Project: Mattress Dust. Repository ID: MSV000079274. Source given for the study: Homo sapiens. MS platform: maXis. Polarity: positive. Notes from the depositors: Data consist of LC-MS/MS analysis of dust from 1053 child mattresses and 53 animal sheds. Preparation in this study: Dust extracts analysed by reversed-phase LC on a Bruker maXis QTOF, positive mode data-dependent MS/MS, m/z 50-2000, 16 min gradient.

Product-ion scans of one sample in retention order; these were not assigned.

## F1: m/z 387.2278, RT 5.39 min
(161.1072, 100)  (387.2271, 28)  (162.1103, 11)  (146.0825, 4)

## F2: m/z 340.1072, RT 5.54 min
(340.1075, 100)  (221.0709, 15)  (300.0883, 10)  (272.0929, 9)  (271.0847, 8)  (322.0987, 7)  (222.0575, 6)  (120.0439, 4)  (220.0856, 4)

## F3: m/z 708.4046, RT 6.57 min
(708.4050, 100)  (425.1814, 16)  (426.1833, 6)  (427.1897, 4)

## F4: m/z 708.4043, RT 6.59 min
(708.4044, 100)  (425.1841, 8)  (680.4056, 7)  (426.1835, 4)  (691.3801, 4)

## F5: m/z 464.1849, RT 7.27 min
(407.1712, 100)  (105.0331, 82)  (224.1075, 43)  (385.1885, 29)  (274.0848, 26)  (408.1778, 16)  (464.1850, 15)

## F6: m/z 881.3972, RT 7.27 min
(467.1936, 100)  (437.1920, 60)  (468.1967, 28)  (438.1978, 17)  (439.1982, 4)  (469.1970, 3)

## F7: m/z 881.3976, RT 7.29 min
(467.1944, 100)  (437.1927, 54)  (468.1961, 31)  (438.1952, 17)  (469.2028, 4)  (439.2015, 3)

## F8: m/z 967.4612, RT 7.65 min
(495.2251, 100)  (258.1095, 46)  (496.2291, 34)  (260.1036, 10)  (497.2284, 8)  (259.1112, 5)

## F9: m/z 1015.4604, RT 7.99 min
(238.1219, 100)  (256.1322, 60)  (239.1249, 21)  (224.1068, 19)  (252.0995, 18)  (529.2086, 15)  (509.2383, 15)  (257.1358, 11)  (292.0947, 8)  (507.2257, 8)  (530.2101, 6)  (510.2418, 5)  (225.1098, 5)  (105.0329, 3)

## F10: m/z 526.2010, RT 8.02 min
(292.0944, 100)  (238.1226, 79)  (117.0705, 16)  (260.1038, 16)  (239.1254, 13)  (105.0340, 13)  (264.0689, 12)  (282.0795, 12)  (300.0886, 6)  (293.0973, 5)  (122.0602, 5)  (312.0893, 4)

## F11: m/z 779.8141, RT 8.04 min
(238.1223, 100)  (577.1660, 28)  (239.1259, 21)  (578.1702, 12)  (526.2010, 10)  (117.0691, 8)  (105.0348, 7)  (526.7003, 7)  (545.1705, 7)  (312.0922, 7)  (282.0771, 5)  (264.0673, 5)  (326.0713, 4)  (300.0920, 4)

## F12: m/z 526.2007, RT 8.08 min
(292.0945, 100)  (238.1217, 37)  (260.1032, 11)  (105.0341, 8)  (293.0977, 7)  (117.0686, 5)  (264.0711, 5)  (282.0787, 4)  (239.1240, 4)  (300.0927, 3)  (339.2883, 3)

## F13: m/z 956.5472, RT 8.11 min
(529.2084, 100)  (450.3297, 89)  (292.0919, 41)  (530.2146, 32)  (451.3315, 25)  (293.0983, 7)  (260.1025, 7)  (531.2166, 5)  (238.1245, 5)

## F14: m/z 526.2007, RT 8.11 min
(292.0936, 100)  (238.1219, 63)  (260.1044, 16)  (105.0336, 10)  (293.0963, 9)  (117.0696, 6)  (122.0614, 5)  (239.1254, 4)  (142.0611, 4)  (282.0797, 4)  (300.0873, 3)  (264.0651, 3)

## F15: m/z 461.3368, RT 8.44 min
(361.2811, 100)  (446.3375, 74)  (461.3421, 39)  (362.2888, 34)

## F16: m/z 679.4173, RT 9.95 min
(679.4161, 100)  (325.2095, 16)  (219.1730, 3)  (677.3914, 3)

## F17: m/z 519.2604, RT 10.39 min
(519.2597, 100)  (363.1800, 7)

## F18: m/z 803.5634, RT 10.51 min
(803.5635, 100)  (507.3278, 25)  (508.3306, 8)  (146.9823, 8)  (621.4824, 6)  (745.4783, 4)  (599.5067, 3)  (319.2246, 3)  (211.0927, 3)  (785.5377, 2)  (622.4871, 2)  (184.0721, 2)  (509.3289, 2)  (746.4805, 1)

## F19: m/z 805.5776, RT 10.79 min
(805.5782, 100)  (507.3282, 18)  (509.3425, 11)  (319.2215, 7)  (184.0718, 6)  (508.3344, 6)  (803.5572, 5)

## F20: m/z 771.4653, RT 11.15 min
(771.4630, 100)  (529.3137, 20)  (572.5012, 13)  (530.3180, 11)  (184.0737, 9)  (280.2612, 9)  (573.5071, 7)  (275.2429, 7)  (155.1432, 6)  (769.5794, 5)  (554.4866, 5)

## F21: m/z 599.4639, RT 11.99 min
(599.4631, 100)  (319.2233, 21)
